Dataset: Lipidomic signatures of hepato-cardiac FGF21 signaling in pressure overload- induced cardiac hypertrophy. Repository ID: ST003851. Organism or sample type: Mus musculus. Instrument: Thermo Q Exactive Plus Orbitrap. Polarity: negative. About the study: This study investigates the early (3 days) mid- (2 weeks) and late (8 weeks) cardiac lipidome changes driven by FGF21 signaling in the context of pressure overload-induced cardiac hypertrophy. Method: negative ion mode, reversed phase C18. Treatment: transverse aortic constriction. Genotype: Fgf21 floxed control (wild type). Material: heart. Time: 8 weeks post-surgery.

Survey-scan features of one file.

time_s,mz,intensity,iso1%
938,391.0026,6.2e4,-
938,347.0340,6.1e4,-
939,433.0487,6.3e4,-
939,673.0520,6.0e4,-
940,242.8234,1.7e5,-
940,293.1794,9.3e4,-
940,401.0060,8.2e4,-
940,230.1031,6.3e4,-
940,198.8636,6.1e4,-
940,335.0143,6.1e4,-
941,203.8774,2.2e5,-
941,163.8391,1.9e5,-
941,243.9529,1.8e5,-
941,218.8752,1.6e5,-
941,334.8557,1.4e5,-
941,333.8567,1.3e5,-
941,189.8605,1.2e5,-
941,338.8582,8.9e4,-
941,234.8197,8.6e4,-
941,185.9103,8.1e4,-
941,331.0228,8.0e4,-
941,233.8694,7.7e4,-
941,224.8707,7.2e4,-
941,575.0533,6.0e4,-
942,1100.8284,8.3e4,77
942,167.8333,6.6e4,-
942,222.8737,6.3e4,-
943,679.0598,7.3e4,-
943,177.9075,7.1e4,-
943,194.8526,7.0e4,-
945,230.9881,7.3e4,-
945,165.0658,6.8e4,-
945,221.0926,6.0e4,-
946,219.1133,1.8e5,-
946,176.0706,1.5e5,-
946,166.0862,1.5e5,-
946,207.0768,7.9e4,-
946,205.0975,7.1e4,-
946,166.0498,6.2e4,-
946,397.2276,6.1e4,-
